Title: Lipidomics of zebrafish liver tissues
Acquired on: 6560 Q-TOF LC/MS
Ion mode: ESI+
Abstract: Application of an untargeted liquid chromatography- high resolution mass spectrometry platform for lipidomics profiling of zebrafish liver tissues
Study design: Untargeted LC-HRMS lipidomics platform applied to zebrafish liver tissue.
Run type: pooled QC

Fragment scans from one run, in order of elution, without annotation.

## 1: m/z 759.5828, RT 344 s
105.053[13]
111.080[8]
184.071[13]
326.962[5]
346.334[12]
402.697[4]
489.937[7]
570.547[100]
571.555[5]
575.499[6]
619.475[31]
632.367[6]

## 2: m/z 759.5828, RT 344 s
109.099[5]
184.071[7]
299.258[10]
315.338[3]
316.344[4]
415.045[3]
570.547[100]
571.551[7]
575.500[5]
619.476[11]
700.429[4]

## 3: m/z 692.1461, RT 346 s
177.111[15]
281.050[4]
298.076[10]
359.070[7]
431.092[5]
632.445[5]
692.139[100]

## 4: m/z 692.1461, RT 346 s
223.061[4]
285.130[5]
359.065[26]
360.061[4]
371.100[15]
372.103[4]
374.105[4]
375.099[10]
418.164[5]
577.556[7]
675.457[7]
692.140[100]

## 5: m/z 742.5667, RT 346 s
105.072[17]
133.085[12]
184.075[15]
272.301[27]
283.238[12]
316.345[9]
341.022[8]
451.331[6]
559.465[7]
570.545[100]
571.551[46]
622.489[12]
628.531[8]

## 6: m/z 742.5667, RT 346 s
83.085[5]
184.075[5]
225.220[3]
317.351[4]
371.103[10]
485.305[4]
570.547[100]
571.555[9]
599.500[14]

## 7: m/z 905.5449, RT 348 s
261.035[34]
627.526[60]
628.534[100]
645.476[14]
645.574[17]
676.548[8]
816.530[23]
830.566[30]
846.476[12]
889.660[8]

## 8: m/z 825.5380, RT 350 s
86.098[20]
146.980[13]
184.072[9]
616.317[4]
621.491[8]
640.535[13]
642.458[3]
643.470[64]
767.463[100]
825.528[3]

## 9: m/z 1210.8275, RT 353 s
125.059[10]
259.168[100]
260.169[8]
745.359[8]
895.456[11]
969.520[6]
1007.578[14]
1008.589[5]
1025.595[4]
1026.596[11]
1063.658[5]
1120.699[15]

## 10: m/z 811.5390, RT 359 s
107.083[6]
120.965[10]
164.007[16]
184.069[18]
185.076[8]
185.136[6]
207.998[5]
214.083[4]
229.187[8]
269.167[5]
351.290[18]
354.276[4]
361.268[6]
385.286[10]
397.346[10]
520.310[7]
626.523[9]
627.541[6]
670.395[6]
670.480[9]
671.505[100]
761.454[10]
768.463[15]
769.470[5]
791.524[13]

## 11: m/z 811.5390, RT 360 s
385.272[23]
624.498[7]
625.528[20]
626.525[30]
627.533[18]
670.493[19]
671.506[100]
754.531[15]

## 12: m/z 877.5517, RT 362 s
86.092[11]
184.075[100]
187.081[8]
221.084[19]
647.511[9]
695.509[49]
819.492[62]
877.553[11]

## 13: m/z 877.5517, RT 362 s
186.080[46]
695.497[45]
819.498[100]
877.543[33]

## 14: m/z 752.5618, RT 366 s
146.979[15]
184.074[100]
185.076[20]
300.264[10]
598.481[4]
611.494[21]
752.557[36]

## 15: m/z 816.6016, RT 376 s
86.096[37]
133.098[21]
184.074[70]
631.562[10]
675.535[74]
676.532[41]
758.570[100]
759.572[31]
780.539[13]

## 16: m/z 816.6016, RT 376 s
104.104[8]
184.070[19]
593.128[13]
675.531[61]
758.568[100]
759.570[17]
780.551[38]

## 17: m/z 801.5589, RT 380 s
131.087[37]
164.008[100]
184.075[92]
185.079[32]
470.149[44]
661.510[40]

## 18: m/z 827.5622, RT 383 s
184.071[100]
769.470[15]
807.563[16]
812.564[6]
827.563[79]

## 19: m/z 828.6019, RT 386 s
146.980[7]
184.074[100]
645.496[6]
648.638[5]
769.479[10]
828.610[49]

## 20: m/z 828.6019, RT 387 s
184.075[50]
753.617[2]
798.600[4]
799.583[2]
828.610[100]

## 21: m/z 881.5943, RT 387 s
356.075[65]
418.025[97]
507.077[45]
700.646[43]
823.529[100]

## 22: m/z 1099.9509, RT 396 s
184.072[23]
537.392[100]
586.520[54]
587.522[6]
786.599[9]

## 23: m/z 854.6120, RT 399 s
86.097[23]
184.073[100]
657.509[5]
672.504[3]
776.384[3]
795.493[5]
795.822[3]
854.604[43]

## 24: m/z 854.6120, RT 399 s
146.978[17]
184.073[100]
538.387[12]
796.577[10]
804.384[14]

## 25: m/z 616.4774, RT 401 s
123.117[100]
177.110[46]
221.139[21]
297.242[35]
313.274[30]
316.240[41]
339.291[55]
361.279[32]
375.257[18]
415.255[25]
459.275[13]
479.464[73]
581.507[30]
599.505[73]

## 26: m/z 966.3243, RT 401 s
73.048[26]
93.068[6]
263.076[7]
281.053[23]
282.057[12]
285.277[11]
327.199[15]
341.016[25]
355.066[37]
356.068[11]
371.106[60]
383.060[7]
418.036[5]
429.085[100]
430.092[11]
431.086[8]
445.123[38]
480.379[23]
519.129[10]
552.774[18]
825.568[12]
883.140[6]
884.612[19]
917.700[4]

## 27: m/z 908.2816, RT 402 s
81.072[7]
267.208[9]
281.048[19]
282.051[11]
283.015[9]
315.186[6]
341.013[27]
355.070[100]
356.071[46]
371.100[30]
429.089[43]
430.090[27]
445.117[42]
446.118[5]
615.491[6]
639.081[11]
823.540[11]

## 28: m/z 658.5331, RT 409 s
73.063[21]
104.989[8]
131.085[43]
165.162[6]
283.238[22]
311.242[20]
313.275[100]
314.273[26]
327.195[10]
359.254[4]
367.266[15]
369.351[25]
385.268[6]
387.292[5]
459.282[16]
623.513[13]
641.506[7]

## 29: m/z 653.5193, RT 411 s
69.072[9]
337.273[4]
339.290[33]
417.033[26]
653.511[100]

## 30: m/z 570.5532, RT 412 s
89.058[19]
133.085[11]
225.215[3]
315.227[11]
341.268[7]
371.228[21]
570.550[100]

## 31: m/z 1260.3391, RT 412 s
73.048[28]
147.065[23]
207.031[7]
221.086[42]
222.088[16]
281.051[100]
282.052[7]
355.071[86]
356.072[23]
357.064[6]
370.121[21]
429.086[47]
503.104[21]
504.113[11]
651.157[3]
711.730[7]
809.650[11]
811.605[9]
862.631[6]
936.110[7]
1067.500[12]

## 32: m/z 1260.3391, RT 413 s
147.066[11]
207.028[16]
221.082[19]
222.084[16]
281.049[28]
282.052[58]
295.103[25]
355.071[100]
356.069[61]
369.119[47]
415.041[9]
416.033[14]
429.090[69]
430.085[31]
431.083[15]
503.105[46]
504.103[28]
505.099[23]
639.397[9]
641.500[5]
651.149[7]
661.578[6]
948.221[4]
1019.281[10]

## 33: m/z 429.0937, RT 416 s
71.085[79]
115.053[35]
138.063[44]
165.094[78]
201.124[15]
203.145[36]
205.126[56]
261.190[52]
342.019[19]
345.275[22]
373.305[100]
411.364[33]

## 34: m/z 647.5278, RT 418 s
79.054[73]
91.052[94]
95.084[100]
147.113[34]
171.120[16]
191.181[20]
201.107[34]
288.233[52]
319.268[18]
325.208[20]
335.253[44]
425.381[22]
560.130[36]
619.558[43]
629.549[34]
630.550[36]

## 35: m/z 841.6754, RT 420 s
184.073[100]
356.062[4]
545.455[5]
592.501[7]
618.523[3]
658.577[4]
661.633[5]
823.685[11]

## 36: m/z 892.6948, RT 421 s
184.073[100]
185.066[6]
295.107[8]
352.260[6]
415.036[6]
429.084[4]
445.267[9]
507.108[6]
561.422[7]
575.521[7]
595.462[4]
809.630[7]
810.639[4]
817.637[10]
818.669[11]
834.586[7]
835.656[5]
875.669[10]

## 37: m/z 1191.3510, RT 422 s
73.048[41]
221.083[100]
268.994[11]
281.051[38]
297.081[23]
342.019[9]
355.067[45]
355.098[22]
356.070[47]
357.067[33]
371.103[47]
372.103[56]
373.092[15]
415.035[25]
429.088[20]
430.085[40]
431.087[43]
445.118[32]
476.987[9]
494.067[11]
503.109[60]
504.104[13]
505.107[22]
593.236[10]
637.082[14]
712.101[23]
836.674[13]
894.141[9]

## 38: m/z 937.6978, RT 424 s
67.056[4]
175.112[10]
193.120[10]
217.124[5]
225.163[21]
255.212[9]
299.084[10]
313.252[3]
329.247[14]
341.212[19]
356.067[13]
472.267[12]
485.364[10]
574.466[6]
618.503[6]
638.489[3]
639.487[4]
903.742[4]
937.704[100]

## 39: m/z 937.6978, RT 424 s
222.083[11]
227.180[8]
283.208[4]
605.534[9]
624.514[5]
625.506[5]
836.655[3]
902.729[22]
937.689[100]

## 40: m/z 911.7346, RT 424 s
82.072[15]
201.162[2]
223.081[22]
326.181[24]
329.249[19]
353.266[9]
375.100[8]
548.479[12]
591.489[6]
597.485[7]
598.496[12]
600.504[15]
612.468[5]
613.487[3]
615.494[8]
616.495[39]
620.478[5]
637.528[14]
740.590[9]
829.541[6]
853.570[7]
876.714[21]
877.603[8]
877.757[4]
893.724[9]
911.726[100]

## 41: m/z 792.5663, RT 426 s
109.099[11]
184.072[65]
185.077[17]
201.160[6]
214.137[5]
223.143[6]
312.247[8]
341.305[6]
354.278[5]
493.393[28]
494.390[13]
494.444[3]
519.371[5]
603.533[19]
630.620[6]
651.442[8]
651.535[100]
652.537[27]

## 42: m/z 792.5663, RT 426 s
97.063[8]
184.075[29]
186.076[24]
209.133[24]
493.387[22]
495.410[10]
603.543[6]
651.532[100]
652.538[22]
669.543[6]
775.635[5]
792.562[57]

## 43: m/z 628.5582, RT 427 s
95.084[33]
121.100[27]
137.133[47]
177.106[27]
248.244[33]
255.253[18]
266.283[19]
292.271[48]
313.271[54]
314.277[22]
315.284[27]
341.307[70]
342.294[36]
353.303[23]
355.327[21]
415.252[82]
593.550[100]

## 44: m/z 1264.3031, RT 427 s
73.045[20]
147.060[16]
221.083[17]
281.048[17]
283.046[20]
295.098[27]
341.019[20]
342.021[11]
355.069[59]
356.069[26]
357.049[12]
358.066[22]
370.124[11]
371.103[74]
372.105[20]
429.085[100]
430.091[41]
431.087[14]
432.082[11]
445.123[66]
503.109[23]
503.162[11]
505.109[29]
506.083[15]
579.095[10]
728.151[19]
944.726[11]
1188.273[10]

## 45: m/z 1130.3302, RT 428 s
73.048[8]
86.097[19]
221.083[35]
223.065[30]
281.049[34]
282.051[20]
341.015[25]
342.020[9]
355.069[55]
355.397[6]
356.075[19]
371.100[100]
372.105[21]
429.087[56]
445.122[52]
446.126[10]
446.413[21]
503.100[8]
505.103[6]
525.299[14]
566.066[6]
623.216[14]
937.134[12]

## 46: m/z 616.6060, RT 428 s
89.060[54]
97.099[19]
250.253[10]
282.279[9]
313.275[17]
314.279[47]
315.280[37]
341.311[9]
342.310[61]
343.311[59]
343.373[5]
344.392[4]
416.258[10]
423.335[10]
459.277[11]
581.540[100]
582.541[5]
599.445[28]
600.446[12]
616.601[16]

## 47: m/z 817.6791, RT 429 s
86.097[8]
184.075[54]
185.076[23]
281.054[5]
356.069[4]
357.068[3]
372.098[4]
431.085[3]
505.102[5]
547.343[2]
654.636[6]
655.644[27]
677.562[2]
799.682[3]
800.675[2]
817.688[100]

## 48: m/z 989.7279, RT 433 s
97.067[34]
337.273[15]
341.012[6]
434.082[8]
624.490[13]
716.458[5]
971.747[6]
989.719[100]

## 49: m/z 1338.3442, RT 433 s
222.085[13]
263.149[20]
281.049[21]
283.049[18]
296.099[14]
341.018[29]
355.071[73]
356.070[20]
357.065[25]
370.125[29]
371.102[100]
372.104[11]
399.090[13]
400.981[14]
415.035[30]
429.093[47]
430.090[10]
431.083[20]
445.119[43]
446.126[17]
503.105[25]
504.223[17]
505.081[21]
516.306[21]
519.140[9]
520.144[14]
563.076[14]
711.114[10]

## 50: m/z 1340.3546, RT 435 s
147.065[28]
221.083[16]
223.067[14]
224.065[14]
279.099[13]
281.050[32]
282.051[60]
299.072[12]
355.069[72]
356.068[17]
369.121[43]
370.122[25]
371.098[100]
372.102[21]
373.096[36]
429.087[45]
430.087[56]
431.085[30]
445.121[22]
446.125[65]
448.120[31]
504.105[30]
504.608[22]
520.133[16]
564.072[13]
639.099[13]
682.148[14]
894.261[15]

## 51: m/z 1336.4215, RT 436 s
147.064[26]
221.083[17]
265.027[16]
281.049[27]
283.044[21]
295.103[12]
296.104[7]
297.074[5]
341.013[23]
355.069[100]
356.068[21]
371.100[88]
411.129[8]
429.089[92]
430.089[17]
431.086[8]
445.122[19]
503.100[3]
519.139[14]
577.136[12]
650.494[9]
673.627[8]
698.572[5]
801.124[7]
